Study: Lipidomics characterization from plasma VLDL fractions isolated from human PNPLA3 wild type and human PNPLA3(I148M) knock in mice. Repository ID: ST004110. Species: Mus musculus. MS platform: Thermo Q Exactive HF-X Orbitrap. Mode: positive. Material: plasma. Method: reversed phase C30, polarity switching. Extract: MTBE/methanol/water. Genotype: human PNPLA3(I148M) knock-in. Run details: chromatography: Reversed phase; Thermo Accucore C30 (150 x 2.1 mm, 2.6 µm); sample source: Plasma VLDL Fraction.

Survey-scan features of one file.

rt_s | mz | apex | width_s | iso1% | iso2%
86 | 332.1492 | 1.4e6 | 10 | - | -
95 | 242.0349 | 1.1e6 | 5 | - | -
95 | 226.0122 | 9.7e5 | 4 | - | -
99 | 306.2638 | 2.3e6 | 8 | 17 | 3
105 | 388.2119 | 9.0e5 | 10 | 26 | -
106 | 365.1361 | 5.9e6 | 11 | 23 | 3
106 | 360.1806 | 2.4e6 | 11 | 22 | 3
107 | 343.1541 | 1.6e6 | 11 | 27 | -
113 | 267.1720 | 3.2e6 | 9 | 15 | -
121 | 279.1592 | 3.7e6 | 10 | 18 | -
121 | 301.1411 | 9.9e5 | 9 | 20 | -
127 | 431.4211 | 9.7e6 | 9 | 28 | 4
137 | 457.4366 | 8.8e6 | 13 | 30 | 5
138 | 568.3403 | 1.4e6 | 14 | 35 | 8
143 | 387.3945 | 8.8e5 | 11 | - | -
146 | 544.3403 | 2.2e6 | 14 | 33 | 6
151 | 520.3403 | 4.9e6 | 11 | 29 | 5
154 | 413.4102 | 8.0e5 | 29 | 29 | -
163 | 353.9361 | 1.4e6 | 299 | - | -
164 | 242.0349 | 8.4e5 | 4 | - | -
165 | 330.3366 | 9.8e5 | 8 | 21 | -
178 | 356.3523 | 8.2e5 | 9 | 20 | -
182 | 459.4523 | 7.3e6 | 10 | 28 | 5
189 | 496.3402 | 4.8e7 | 10 | 27 | 5
189 | 512.4162 | 8.4e5 | 83 | 32 | -
195 | 468.3899 | 1.0e6 | 17 | 28 | -
197 | 424.3633 | 1.1e6 | 14 | 26 | -
200 | 529.3999 | 4.7e7 | 10 | 28 | 6
200 | 528.3938 | 3.0e6 | 11 | - | -
200 | 551.3816 | 7.9e5 | 9 | 30 | -
201 | 464.3586 | 2.1e6 | 11 | 27 | 4
202 | 522.3561 | 6.8e6 | 12 | 28 | 6
209 | 487.3527 | 2.7e6 | 9 | 26 | 5
212 | 544.4214 | 8.7e5 | 9 | 31 | 6
215 | 500.3949 | 1.4e6 | 9 | 34 | 6
218 | 456.3684 | 1.6e6 | 8 | 30 | 4
221 | 412.3421 | 9.9e5 | 8 | 27 | -
246 | 358.3679 | 8.2e5 | 8 | 26 | -
255 | 284.2948 | 1.7e6 | 183 | - | -
258 | 369.3840 | 1.1e6 | 11 | 24 | -
268 | 524.3717 | 2.0e6 | 12 | 33 | 6
290 | 354.3001 | 9.8e5 | 10 | 21 | -
294 | 524.3716 | 2.6e7 | 12 | 28 | 5
297 | 496.4211 | 8.4e5 | 76 | 29 | -
332 | 382.4407 | 1.3e6 | 86 | - | -
336 | 226.1802 | 9.6e5 | 12 | 10 | -
336 | 408.3086 | 9.5e5 | 11 | 21 | -
384 | 284.2948 | 2.5e6 | 12 | 20 | -
390 | 223.0701 | 1.1e6 | 6 | - | -
399 | 745.6573 | 1.4e6 | 7 | 40 | -
399 | 789.6835 | 1.3e6 | 49 | - | -
409 | 391.2843 | 3.1e6 | 11 | 27 | -
409 | 413.2663 | 2.1e6 | 11 | 29 | -
409 | 614.4844 | 1.1e6 | 241 | - | -
416 | 393.2978 | 1.0e6 | 6 | 24 | -
436 | 701.6197 | 1.7e7 | 47 | 49 | -
436 | 699.6042 | 1.1e6 | 46 | 51 | -
438 | 718.6468 | 8.4e5 | 48 | 55 | 16
441 | 703.6308 | 5.5e6 | 108 | - | -
441 | 682.6544 | 3.1e6 | 45 | 25 | -
444 | 681.6510 | 6.5e6 | 45 | - | -
444 | 704.6355 | 2.1e6 | 108 | - | -
448 | 408.3086 | 8.8e5 | 145 | - | -
458 | 312.3259 | 8.2e5 | 6 | 25 | -
481 | 338.3416 | 1.7e6 | 155 | - | -
501 | 271.1515 | 1.6e6 | 342 | 11 | -
501 | 745.6575 | 1.0e6 | 7 | 38 | -
502 | 723.6016 | 8.7e6 | 12 | 51 | 12
610 | 657.5937 | 2.6e6 | 38 | 51 | -
611 | 679.5756 | 1.6e6 | 38 | 45 | 15
627 | 780.5546 | 9.7e5 | 10 | 49 | 14
633 | 701.5614 | 3.9e6 | 9 | 41 | 10
633 | 804.5549 | 2.1e6 | 12 | 55 | -
635 | 854.5706 | 1.0e6 | 10 | 56 | 21
635 | 393.3392 | 1.0e6 | 4 | - | -
640 | 806.5565 | 8.4e5 | 22 | 38 | 14
656 | 830.5704 | 3.4e6 | 12 | 52 | 16
656 | 780.5547 | 2.5e6 | 11 | 50 | 16
660 | 730.5389 | 1.0e6 | 11 | 47 | -
670 | 756.5547 | 9.3e6 | 17 | 47 | 13
671 | 689.5598 | 1.8e6 | 10 | 42 | 9
674 | 494.5662 | 2.4e6 | 9 | 38 | 7
675 | 804.5549 | 9.4e5 | 11 | 53 | -
677 | 201.1347 | 1.5e6 | 453 | - | -
677 | 211.1554 | 1.3e6 | 341 | - | -
678 | 806.5703 | 8.9e6 | 10 | 49 | 15
682 | 225.1711 | 3.5e6 | 363 | 13 | -
682 | 217.1047 | 9.4e5 | 327 | - | -
686 | 876.5609 | 1.1e6 | 7 | 50 | 15
688 | 780.5548 | 4.3e6 | 11 | 52 | -
692 | 782.5703 | 1.2e7 | 11 | 48 | 14
699 | 768.5547 | 8.1e5 | 10 | 45 | 17
700 | 327.2505 | 1.3e6 | 221 | - | -
713 | 744.5547 | 2.3e6 | 11 | 48 | 20
715 | 756.5546 | 5.1e6 | 11 | 45 | -
723 | 707.6066 | 1.9e7 | 31 | 50 | 12
723 | 687.6345 | 7.3e6 | 28 | 39 | 9
723 | 743.6774 | 9.2e5 | 29 | - | -
725 | 730.6634 | 1.9e6 | 21 | - | -
726 | 703.5755 | 3.3e7 | 13 | 44 | 11
726 | 702.6518 | 3.9e6 | 30 | 43 | -
726 | 770.5706 | 1.2e6 | 20 | - | -
726 | 725.5568 | 9.7e5 | 12 | 54 | -
727 | 806.6413 | 1.8e6 | 11 | 46 | -
727 | 810.5826 | 1.6e6 | 12 | 13 | -
728 | 201.6378 | 2.4e6 | 12 | 15 | -
728 | 806.6589 | 1.9e6 | 12 | 50 | -
728 | 830.5583 | 1.6e6 | 12 | - | -
728 | 667.6137 | 2.0e6 | 27 | - | -
728 | 201.8885 | 1.2e6 | 12 | - | -
728 | 817.5594 | 1.0e6 | 7 | 106 | -
729 | 201.8946 | 1.0e6 | 12 | - | -
730 | 806.5703 | 2.8e8 | 12 | 50 | 14
730 | 685.6248 | 2.8e7 | 29 | 50 | -
730 | 828.5518 | 1.2e7 | 12 | 56 | -
730 | 773.6885 | 7.4e6 | 15 | 54 | -
730 | 729.6622 | 4.1e6 | 21 | - | -
730 | 201.6439 | 2.1e6 | 12 | - | -
730 | 745.6941 | 1.5e6 | 12 | 50 | -
730 | 770.6912 | 1.0e6 | 18 | - | -
730 | 859.7611 | 1.0e6 | 20 | 62 | -
730 | 422.7620 | 9.5e5 | 10 | - | -
731 | 665.6560 | 8.9e6 | 23 | 47 | 12
732 | 789.6835 | 1.8e6 | 40 | 58 | -
732 | 769.6913 | 9.4e5 | 15 | - | -
732 | 746.6597 | 7.9e5 | 21 | 28 | -
733 | 376.3954 | 6.9e6 | 6 | 30 | -
733 | 755.5560 | 1.2e6 | 7 | - | -
734 | 706.5385 | 1.1e6 | 10 | 54 | -
735 | 854.5674 | 1.8e6 | 9 | 58 | 15
735 | 745.6571 | 1.4e6 | 39 | - | -
735 | 832.5856 | 4.8e7 | 10 | 52 | 16
735 | 760.6292 | 4.8e6 | 6 | 43 | 10
735 | 668.6174 | 9.1e5 | 28 | 26 | -
737 | 738.6476 | 1.5e8 | 9 | 46 | 12
737 | 267.1063 | 7.5e6 | 12 | 10 | -
737 | 737.6414 | 6.6e6 | 8 | - | -
737 | 239.1114 | 6.4e6 | 14 | 8 | -
737 | 253.0907 | 6.4e6 | 14 | 11 | 6
738 | 225.0958 | 3.2e6 | 14 | 11 | 9
738 | 211.1165 | 1.2e6 | 14 | - | -
738 | 202.1298 | 1.0e6 | 22 | - | -
738 | 792.5899 | 9.5e5 | 9 | - | -
740 | 764.5447 | 4.1e6 | 6 | 45 | 13
740 | 830.6253 | 1.5e6 | 6 | 51 | -
741 | 759.5882 | 4.5e7 | 6 | 44 | 11
741 | 570.5475 | 3.2e7 | 7 | 40 | 8
741 | 369.3515 | 1.3e7 | 10 | 29 | -
741 | 742.5615 | 9.2e6 | 7 | 42 | 13
741 | 569.5415 | 1.9e6 | 7 | - | -
742 | 732.5545 | 7.9e6 | 12 | 45 | 13
742 | 729.5914 | 1.6e6 | 12 | 53 | 14
742 | 521.5044 | 9.3e5 | 33 | 40 | -
742 | 343.1727 | 1.1e6 | 22 | - | -
742 | 217.1046 | 1.0e6 | 19 | - | -
743 | 739.5961 | 8.6e5 | 11 | 43 | -
745 | 764.5227 | 8.5e6 | 8 | 48 | 13
745 | 703.6289 | 2.6e6 | 32 | - | -
747 | 723.6026 | 8.0e6 | 35 | 47 | 14
751 | 783.6403 | 1.1e6 | 10 | - | -
751 | 782.6798 | 1.0e6 | 8 | - | -
751 | 805.0532 | 8.7e5 | 7 | 36 | -
752 | 782.5706 | 3.5e8 | 9 | 49 | 13
752 | 804.5520 | 1.6e7 | 9 | 48 | -
752 | 790.5383 | 1.7e6 | 8 | 53 | 20
752 | 793.5607 | 1.6e6 | 6 | 100 | -
752 | 826.6080 | 7.9e5 | 8 | 42 | -
757 | 808.5857 | 4.8e7 | 11 | 50 | 14
757 | 830.5676 | 1.9e6 | 12 | 49 | -
762 | 820.5859 | 1.7e6 | 9 | 49 | 14
763 | 802.6064 | 7.9e5 | 11 | - | -
764 | 758.4888 | 3.4e6 | 11 | - | -
765 | 781.0536 | 1.3e6 | 10 | 41 | -
766 | 758.5705 | 6.0e8 | 11 | 47 | 12
766 | 780.5519 | 2.3e7 | 11 | 50 | -
766 | 769.5610 | 2.4e6 | 10 | 125 | -
766 | 705.5904 | 1.1e6 | 11 | 55 | -
766 | 1148.3417 | 1.0e6 | 5 | 148 | -
766 | 777.5430 | 9.4e5 | 10 | 55 | -
766 | 796.5266 | 1.2e6 | 8 | 42 | -
771 | 740.5235 | 2.5e6 | 6 | 48 | 13
772 | 784.5856 | 6.1e7 | 11 | 49 | 13
772 | 522.5977 | 6.8e6 | 7 | 41 | 8
772 | 834.6030 | 1.5e6 | 10 | 50 | 13
773 | 751.5186 | 6.4e6 | 20 | 54 | -
774 | 790.5755 | 1.3e6 | 12 | 55 | 26
775 | 723.6020 | 9.0e6 | 17 | 48 | -
775 | 680.4809 | 7.6e6 | 20 | 46 | -
775 | 707.6066 | 5.4e6 | 18 | 49 | 13
775 | 747.5236 | 2.3e6 | 15 | 74 | 22
775 | 707.4919 | 1.7e6 | 16 | 36 | -
775 | 837.5911 | 1.2e6 | 13 | 52 | -
775 | 745.6575 | 1.2e6 | 10 | - | -
776 | 663.4543 | 9.9e6 | 20 | 47 | 12
776 | 685.4361 | 4.2e6 | 16 | 48 | -
776 | 723.5146 | 1.9e6 | 20 | 49 | -
776 | 766.5386 | 1.9e6 | 7 | 47 | 12
779 | 703.6305 | 3.3e6 | 16 | 40 | -
779 | 726.4632 | 1.1e6 | 16 | 52 | 18
779 | 343.1727 | 1.1e6 | 17 | - | -
